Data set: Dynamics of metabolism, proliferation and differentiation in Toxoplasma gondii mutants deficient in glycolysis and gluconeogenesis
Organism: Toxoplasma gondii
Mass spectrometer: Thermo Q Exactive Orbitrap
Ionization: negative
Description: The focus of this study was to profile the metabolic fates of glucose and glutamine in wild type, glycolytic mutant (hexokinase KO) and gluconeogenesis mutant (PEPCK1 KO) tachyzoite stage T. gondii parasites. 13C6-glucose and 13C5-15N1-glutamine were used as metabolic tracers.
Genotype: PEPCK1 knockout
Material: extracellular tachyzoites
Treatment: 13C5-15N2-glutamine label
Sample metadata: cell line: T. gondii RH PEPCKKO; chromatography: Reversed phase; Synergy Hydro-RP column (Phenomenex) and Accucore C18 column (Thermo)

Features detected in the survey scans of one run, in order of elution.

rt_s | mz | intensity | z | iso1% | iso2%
712 | 143.034 | 3.6e5 | - | - | -
712 | 166.050 | 1.1e5 | - | - | -
712 | 146.922 | 6.3e4 | - | - | -
712 | 173.045 | 7.0e4 | - | - | -
713 | 177.018 | 8.2e4 | - | - | -
713 | 234.912 | 1.2e5 | - | - | -
715 | 187.133 | 2.1e5 | - | - | -
716 | 371.292 | 1.4e5 | - | - | -
718 | 225.149 | 8.3e4 | - | - | -
719 | 188.035 | 9.1e4 | - | - | -
721 | 112.998 | 8.4e4 | - | - | -
722 | 257.139 | 6.6e4 | - | - | -
722 | 467.224 | 1.2e5 | - | - | -
722 | 379.156 | 9.1e4 | - | - | -
722 | 389.208 | 1.3e5 | - | - | -
722 | 358.861 | 6.5e4 | - | - | -
723 | 399.237 | 3.4e5 | 1 | 28 | -
723 | 367.226 | 2.8e5 | 1 | 20 | 35
723 | 449.151 | 1.3e5 | - | - | -
723 | 461.208 | 8.8e4 | - | - | -
723 | 315.182 | 8.1e4 | - | - | -
724 | 290.874 | 8.5e4 | - | - | -
724 | 191.034 | 7.3e4 | - | - | -
724 | 303.145 | 6.1e4 | - | - | -
724 | 251.035 | 7.7e4 | - | - | -
724 | 216.937 | 9.4e4 | - | - | -
725 | 144.066 | 8.3e4 | - | - | -
726 | 426.968 | 1.5e5 | - | - | -
726 | 537.001 | 8.4e4 | - | - | -
726 | 430.861 | 6.2e4 | - | - | -
727 | 112.998 | 8.1e4 | - | - | -
727 | 243.947 | 7.2e4 | - | - | -
727 | 127.014 | 2.1e5 | - | - | -
727 | 362.874 | 6.3e4 | - | - | -
728 | 447.134 | 2.4e5 | 1 | 23 | -
729 | 246.805 | 1.0e5 | - | - | -
730 | 305.118 | 7.1e4 | - | - | -
730 | 524.849 | 7.4e4 | - | - | -
731 | 112.998 | 7.5e4 | - | - | -
731 | 265.142 | 3.1e5 | 1 | 15 | -
731 | 333.130 | 8.9e4 | - | - | -
731 | 146.045 | 8.0e4 | - | - | -
731 | 193.086 | 1.2e5 | - | - | -
731 | 285.207 | 7.8e4 | - | - | -
733 | 249.153 | 9.3e4 | - | - | -
735 | 260.916 | 9.5e4 | - | - | -
735 | 315.120 | 7.8e4 | - | - | -
736 | 350.104 | 3.6e5 | 1 | 23 | -
736 | 459.106 | 2.2e5 | 1 | 24 | -
736 | 246.805 | 1.6e5 | 1 | 29 | -
736 | 111.019 | 7.9e4 | - | - | -
736 | 178.814 | 6.5e4 | - | - | -
737 | 381.090 | 1.2e5 | - | - | -
737 | 285.150 | 8.8e4 | - | - | -
738 | 270.208 | 1.5e5 | - | - | -
739 | 368.890 | 1.9e5 | - | - | -
739 | 372.902 | 1.8e5 | - | - | -
739 | 192.928 | 1.9e5 | - | - | -
739 | 244.807 | 1.2e5 | - | - | -
740 | 205.071 | 6.5e4 | - | - | -
741 | 619.262 | 1.0e5 | - | - | -
741 | 143.107 | 2.5e5 | - | - | -
741 | 253.144 | 2.2e5 | - | - | -
741 | 292.104 | 1.4e5 | - | - | -
741 | 215.075 | 1.2e5 | - | - | -
741 | 341.179 | 9.3e4 | - | - | -
742 | 421.145 | 2.4e5 | 1 | 24 | -
742 | 457.122 | 1.2e5 | - | - | -
742 | 557.120 | 7.0e4 | - | - | -
742 | 451.179 | 1.7e5 | - | - | -
742 | 597.183 | 1.5e5 | - | - | -
742 | 416.266 | 1.3e5 | - | - | -
742 | 449.163 | 9.5e4 | - | - | -
742 | 587.153 | 9.5e4 | - | - | -
742 | 499.162 | 2.0e5 | 1 | 25 | 20
742 | 462.211 | 1.9e5 | - | - | -
742 | 525.183 | 1.4e5 | 1 | 19 | 42
742 | 416.227 | 9.6e4 | - | - | -
742 | 489.132 | 8.9e4 | - | - | -
742 | 438.248 | 8.5e4 | - | - | -
742 | 207.138 | 8.1e4 | - | - | -
742 | 717.425 | 8.0e4 | - | - | -
742 | 453.176 | 7.8e4 | - | - | -
742 | 259.065 | 7.3e4 | - | - | -
742 | 275.114 | 6.3e4 | - | - | -
742 | 429.228 | 6.3e4 | - | - | -
742 | 445.243 | 3.0e5 | 1 | 27 | -
742 | 219.087 | 9.7e4 | - | - | -
742 | 567.149 | 9.4e4 | - | - | -
742 | 459.120 | 8.9e4 | - | - | -
742 | 353.231 | 8.0e4 | - | - | -
742 | 287.089 | 7.7e4 | - | - | -
742 | 415.200 | 7.1e4 | - | - | -
742 | 175.060 | 6.5e4 | - | - | -
742 | 483.198 | 6.5e4 | - | - | -
742 | 405.182 | 6.4e4 | - | - | -
743 | 535.212 | 2.2e5 | - | - | -
743 | 451.198 | 1.4e5 | 1 | 20 | -
743 | 392.208 | 1.1e5 | - | - | -
743 | 395.220 | 9.8e4 | - | - | -
743 | 432.177 | 9.2e4 | - | - | -
743 | 433.174 | 8.1e4 | - | - | -
743 | 430.166 | 6.9e4 | - | - | -
743 | 277.060 | 6.6e4 | - | - | -
743 | 429.215 | 1.4e5 | - | - | -
743 | 415.212 | 1.3e5 | - | - | -
743 | 423.143 | 1.0e5 | - | - | -
743 | 394.245 | 2.1e5 | - | - | -
743 | 375.213 | 2.0e5 | - | - | -
743 | 519.166 | 1.4e5 | - | - | -
743 | 753.475 | 9.6e4 | 1 | 59 | -
743 | 188.035 | 8.8e4 | - | - | -
743 | 743.446 | 8.1e4 | - | - | -
743 | 561.132 | 7.4e4 | - | - | -
743 | 437.138 | 6.8e4 | - | - | -
743 | 747.458 | 6.6e4 | - | - | -
743 | 445.229 | 6.3e4 | - | - | -
744 | 447.167 | 1.7e5 | - | - | -
744 | 125.023 | 1.4e5 | - | - | -
744 | 603.199 | 6.9e4 | - | - | -
744 | 255.160 | 7.4e4 | - | - | -
745 | 701.192 | 9.3e4 | - | - | -
746 | 112.998 | 8.0e4 | - | - | -
746 | 303.145 | 6.8e4 | - | - | -
748 | 176.816 | 6.6e4 | - | - | -
748 | 143.034 | 3.0e5 | - | - | -
749 | 225.796 | 3.1e5 | - | - | -
749 | 228.903 | 6.6e4 | - | - | -
750 | 165.018 | 1.4e5 | - | - | -
750 | 159.878 | 7.0e4 | - | - | -
752 | 325.202 | 1.2e5 | - | - | -
752 | 429.080 | 3.2e5 | 1 | 27 | -
753 | 444.973 | 2.3e5 | 1 | 11 | -
753 | 290.874 | 6.8e4 | - | - | -
753 | 146.965 | 1.5e5 | - | - | -
753 | 318.872 | 6.9e4 | - | - | -
753 | 150.041 | 6.6e4 | - | - | -
754 | 177.091 | 7.7e4 | - | - | -
754 | 205.071 | 6.4e4 | - | - | -
754 | 298.887 | 6.1e4 | - | - | -
755 | 322.216 | 1.1e5 | - | - | -
755 | 287.223 | 8.5e4 | - | - | -
755 | 332.244 | 1.0e5 | - | - | -
756 | 313.239 | 1.4e5 | - | - | -
757 | 224.803 | 1.5e5 | - | - | -
757 | 123.901 | 9.6e4 | - | - | -
757 | 393.172 | 6.2e4 | - | - | -
758 | 456.862 | 1.0e5 | - | - | -
758 | 112.998 | 8.9e4 | - | - | -
758 | 227.793 | 7.5e4 | - | - | -
758 | 491.193 | 1.0e5 | - | - | -
758 | 358.861 | 6.4e4 | - | - | -
759 | 248.802 | 6.3e4 | - | - | -
760 | 356.114 | 1.4e5 | 1 | 29 | -
760 | 246.805 | 1.2e5 | - | - | -
760 | 309.171 | 1.2e5 | - | - | -
760 | 411.161 | 6.2e4 | - | - | -
760 | 248.056 | 1.5e5 | - | - | -
760 | 260.916 | 9.3e4 | - | - | -
762 | 329.234 | 9.6e4 | - | - | -
762 | 189.857 | 7.4e4 | - | - | -
762 | 209.081 | 6.0e4 | - | - | -
763 | 314.989 | 8.8e4 | - | - | -
763 | 384.936 | 1.1e5 | - | - | -
763 | 685.385 | 1.4e5 | 1 | 32 | -
763 | 676.351 | 6.4e4 | - | - | -
763 | 524.850 | 6.0e4 | - | - | -
764 | 295.228 | 8.1e4 | - | - | -
764 | 674.353 | 1.5e5 | - | - | -
764 | 752.369 | 6.4e4 | - | - | -
764 | 204.956 | 2.2e5 | - | - | -
765 | 194.924 | 7.6e4 | - | - | -
765 | 362.874 | 6.0e4 | - | - | -
765 | 374.907 | 9.0e4 | - | - | -
766 | 440.889 | 9.8e4 | - | - | -
766 | 254.917 | 8.0e4 | - | - | -
766 | 514.894 | 7.7e4 | - | - | -
766 | 243.947 | 6.7e4 | - | - | -
767 | 385.308 | 8.9e4 | - | - | -
767 | 119.946 | 1.0e5 | - | - | -
768 | 244.807 | 1.3e5 | - | - | -
768 | 229.071 | 1.0e5 | - | - | -
768 | 131.070 | 3.2e5 | - | - | -
768 | 178.948 | 1.5e5 | - | - | -
768 | 174.084 | 1.3e5 | - | - | -
768 | 219.087 | 9.6e4 | - | - | -
768 | 112.998 | 8.4e4 | - | - | -
768 | 284.114 | 7.8e4 | - | - | -
768 | 181.976 | 7.3e4 | - | - | -
768 | 241.108 | 7.3e4 | - | - | -
768 | 239.092 | 7.1e4 | - | - | -
768 | 209.081 | 6.4e4 | - | - | -
768 | 341.233 | 6.4e4 | - | - | -
768 | 243.124 | 6.1e4 | - | - | -
768 | 271.228 | 7.0e4 | - | - | -
769 | 624.361 | 1.8e5 | 1 | 39 | -
769 | 127.002 | 7.7e4 | - | - | -
769 | 261.149 | 6.8e4 | - | - | -
769 | 171.026 | 2.3e5 | - | - | -
769 | 614.332 | 7.9e4 | - | - | -
770 | 309.171 | 3.6e5 | 1 | 23 | -
770 | 257.176 | 1.4e5 | - | - | -
771 | 279.160 | 1.8e5 | 1 | 24 | -
771 | 138.868 | 8.5e4 | - | - | -
771 | 415.103 | 6.5e4 | - | - | -
771 | 688.493 | 6.1e4 | - | - | -
771 | 481.093 | 1.5e5 | - | - | -
771 | 195.050 | 9.7e4 | - | - | -
771 | 281.122 | 8.3e4 | - | - | -
771 | 422.123 | 7.1e4 | - | - | -
771 | 408.159 | 6.8e4 | - | - | -
771 | 207.050 | 1.3e5 | - | - | -
771 | 617.068 | 7.2e4 | - | - | -
772 | 327.160 | 3.4e5 | 1 | 26 | -
772 | 439.106 | 2.1e5 | 1 | 27 | 67
772 | 354.135 | 1.7e5 | - | - | -
772 | 621.079 | 6.4e4 | - | - | -
772 | 383.072 | 2.7e5 | - | - | -
772 | 445.125 | 1.3e5 | - | - | -
772 | 367.108 | 1.3e5 | - | - | -
772 | 739.299 | 1.2e5 | - | - | -
772 | 438.098 | 1.1e5 | - | - | -
772 | 379.196 | 1.1e5 | - | - | -
772 | 519.047 | 9.6e4 | - | - | -
772 | 489.106 | 9.2e4 | - | - | -
772 | 391.074 | 8.2e4 | - | - | -
772 | 687.284 | 8.1e4 | - | - | -
772 | 269.139 | 6.7e4 | - | - | -
772 | 430.154 | 3.6e5 | 1 | 19 | -
772 | 677.329 | 2.6e5 | - | - | -
772 | 671.312 | 1.7e5 | - | - | -
772 | 409.093 | 1.6e5 | - | - | -
772 | 385.069 | 1.1e5 | - | - | -
772 | 667.300 | 9.7e4 | - | - | -
772 | 192.115 | 7.9e4 | - | - | -
772 | 166.014 | 1.8e5 | - | - | -
772 | 419.049 | 1.8e5 | 1 | 19 | -
772 | 356.172 | 1.8e5 | - | - | -
772 | 413.105 | 1.6e5 | - | - | -
772 | 412.967 | 1.0e5 | - | - | -
772 | 289.129 | 1.0e5 | - | - | -
772 | 391.143 | 7.1e4 | - | - | -
772 | 137.060 | 6.4e4 | - | - | -
772 | 247.082 | 6.3e4 | - | - | -
773 | 377.137 | 2.8e5 | - | - | -
773 | 235.134 | 1.6e5 | - | - | -
773 | 163.003 | 1.3e5 | - | - | -
773 | 253.144 | 1.0e5 | - | - | -
773 | 222.157 | 3.4e5 | - | - | -
773 | 241.144 | 1.3e5 | - | - | -
773 | 411.090 | 1.1e5 | - | - | -
773 | 234.158 | 1.1e5 | - | - | -
773 | 444.973 | 9.5e4 | - | - | -
773 | 481.112 | 7.9e4 | - | - | -
773 | 499.063 | 7.5e4 | - | - | -
773 | 487.037 | 6.6e4 | - | - | -
773 | 400.174 | 3.2e5 | 1 | 30 | -
773 | 461.088 | 2.4e5 | 1 | 39 | -
773 | 407.156 | 2.3e5 | - | - | -
773 | 383.145 | 2.1e5 | - | - | -
773 | 529.076 | 1.4e5 | - | - | -
773 | 678.332 | 1.2e5 | - | - | -
773 | 695.084 | 8.0e4 | - | - | -
773 | 477.081 | 7.7e4 | - | - | -
773 | 384.075 | 7.3e4 | - | - | -
773 | 560.112 | 6.9e4 | - | - | -
773 | 397.128 | 6.6e4 | - | - | -
773 | 475.144 | 1.3e5 | - | - | -
773 | 280.140 | 8.9e4 | - | - | -
773 | 601.217 | 8.4e4 | - | - | -
773 | 433.128 | 7.9e4 | - | - | -
773 | 672.315 | 7.5e4 | - | - | -
773 | 451.133 | 6.4e4 | - | - | -
774 | 487.110 | 2.2e5 | - | - | -
774 | 549.081 | 1.4e5 | - | - | -
774 | 421.046 | 1.3e5 | - | - | -
774 | 627.096 | 1.1e5 | - | - | -
774 | 667.300 | 8.0e4 | - | - | -
774 | 427.043 | 7.4e4 | - | - | -
774 | 483.090 | 6.6e4 | - | - | -
774 | 309.207 | 6.5e4 | - | - | -
774 | 673.215 | 6.4e4 | - | - | -
774 | 424.137 | 2.8e5 | - | - | -
774 | 413.125 | 2.3e5 | - | - | -
774 | 421.119 | 2.1e5 | - | - | -
774 | 507.094 | 1.7e5 | - | - | -
774 | 357.147 | 1.6e5 | - | - | -
774 | 420.126 | 1.5e5 | - | - | -
774 | 492.125 | 1.5e5 | - | - | -
774 | 497.065 | 1.3e5 | - | - | -
774 | 237.061 | 1.1e5 | - | - | -
774 | 301.108 | 1.1e5 | - | - | -
774 | 555.097 | 9.4e4 | - | - | -
774 | 523.059 | 7.8e4 | - | - | -
774 | 464.315 | 7.8e4 | - | - | -
774 | 553.092 | 7.7e4 | - | - | -
774 | 712.224 | 6.9e4 | - | - | -
774 | 559.109 | 2.5e5 | - | - | -
774 | 611.246 | 1.9e5 | - | - | -
774 | 154.918 | 1.2e5 | - | - | -
774 | 178.956 | 1.1e5 | - | - | -
774 | 287.223 | 9.8e4 | - | - | -
774 | 601.013 | 7.3e4 | - | - | -
775 | 565.126 | 1.4e5 | - | - | -
775 | 215.032 | 9.7e4 | - | - | -
776 | 205.071 | 6.4e4 | - | - | -
776 | 158.053 | 6.0e4 | - | - | -
776 | 237.091 | 6.0e4 | - | - | -
776 | 211.133 | 1.7e5 | - | - | -
776 | 181.050 | 1.4e5 | - | - | -
776 | 284.114 | 8.6e4 | - | - | -
776 | 289.129 | 8.1e4 | - | - | -
776 | 315.254 | 7.1e4 | - | - | -
776 | 215.075 | 9.6e4 | - | - | -
776 | 186.113 | 6.0e4 | - | - | -
777 | 735.221 | 1.7e5 | - | - | -
777 | 176.825 | 8.0e4 | - | - | -
777 | 514.894 | 7.3e4 | - | - | -
777 | 256.059 | 9.3e4 | - | - | -
777 | 161.841 | 6.6e4 | - | - | -
777 | 254.939 | 6.3e4 | - | - | -
777 | 117.055 | 1.7e5 | - | - | -
777 | 233.103 | 1.6e5 | - | - | -
777 | 310.858 | 1.3e5 | - | - | -
777 | 213.076 | 1.2e5 | - | - | -
777 | 123.901 | 9.5e4 | - | - | -
777 | 128.042 | 6.4e4 | - | - | -
779 | 174.828 | 1.9e5 | - | - | -
780 | 207.138 | 2.3e5 | 1 | 21 | -
780 | 305.118 | 1.8e5 | - | - | -
780 | 306.121 | 7.2e4 | - | - | -
780 | 257.176 | 1.6e5 | - | - | -
780 | 705.298 | 7.2e4 | - | - | -
780 | 446.833 | 6.4e4 | - | - | -
782 | 593.131 | 7.8e4 | - | - | -
782 | 411.161 | 7.1e4 | - | - | -
783 | 378.845 | 8.5e4 | - | - | -
783 | 654.371 | 1.5e5 | 1 | 29 | -
783 | 644.343 | 6.6e4 | - | - | -
784 | 119.946 | 1.0e5 | - | - | -
784 | 128.974 | 1.0e5 | - | - | -
784 | 378.919 | 3.0e5 | - | - | -
784 | 394.891 | 2.2e5 | - | - | -
784 | 384.863 | 1.3e5 | - | - | -
784 | 468.237 | 9.3e4 | - | - | -
784 | 267.072 | 8.1e4 | - | - | -
784 | 206.972 | 7.6e4 | - | - | -
784 | 243.947 | 7.2e4 | - | - | -
786 | 183.847 | 1.1e5 | - | - | -
787 | 435.166 | 7.5e4 | - | - | -
787 | 665.215 | 8.8e4 | - | - | -
787 | 154.897 | 1.3e5 | - | - | -
787 | 232.998 | 1.0e5 | - | - | -
787 | 436.878 | 9.3e4 | - | - | -
787 | 294.885 | 6.2e4 | - | - | -
788 | 137.060 | 6.1e4 | - | - | -
788 | 215.075 | 1.5e5 | - | - | -
788 | 275.114 | 7.9e4 | - | - | -
790 | 112.998 | 9.5e4 | - | - | -
790 | 154.932 | 6.1e4 | - | - | -
790 | 234.911 | 1.0e5 | - | - | -
791 | 424.247 | 3.4e5 | 1 | 21 | -
791 | 285.207 | 3.1e5 | 1 | 18 | -
792 | 170.943 | 1.9e5 | - | - | -
792 | 126.978 | 1.2e5 | - | - | -
792 | 138.906 | 8.7e4 | - | - | -
792 | 125.060 | 8.6e4 | - | - | -
792 | 114.989 | 6.6e4 | - | - | -
792 | 179.055 | 6.6e4 | - | - | -
793 | 248.887 | 1.3e5 | - | - | -
793 | 164.956 | 8.1e4 | - | - | -
793 | 193.050 | 7.8e4 | - | - | -
794 | 209.154 | 2.3e5 | 1 | 17 | -
794 | 358.861 | 6.6e4 | - | - | -
795 | 779.208 | 6.6e4 | - | - | -
796 | 377.158 | 2.5e5 | 1 | 29 | -
796 | 404.209 | 7.5e4 | - | - | -
796 | 244.066 | 1.0e5 | - | - | -
797 | 345.148 | 1.2e5 | - | - | -
797 | 367.129 | 9.5e4 | - | - | -
797 | 705.328 | 8.8e4 | 1 | 51 | -
797 | 445.146 | 8.7e4 | - | - | -
798 | 611.245 | 6.9e4 | - | - | -
798 | 315.254 | 1.1e5 | - | - | -
799 | 300.902 | 2.4e5 | - | - | -
799 | 226.801 | 1.0e5 | - | - | -
801 | 112.998 | 9.0e4 | - | - | -
801 | 180.861 | 1.0e5 | - | - | -
801 | 257.139 | 6.4e4 | - | - | -
802 | 251.045 | 6.9e4 | - | - | -
803 | 261.074 | 1.9e5 | - | - | -
803 | 146.922 | 7.1e4 | - | - | -
803 | 215.868 | 6.5e4 | - | - | -
803 | 642.258 | 6.2e4 | - | - | -
803 | 570.258 | 1.2e5 | - | - | -
803 | 504.268 | 1.2e5 | - | - | -
803 | 488.238 | 1.1e5 | 1 | 35 | -
803 | 601.324 | 6.6e4 | - | - | -
803 | 648.275 | 1.2e5 | - | - | -
803 | 124.893 | 6.9e4 | - | - | -
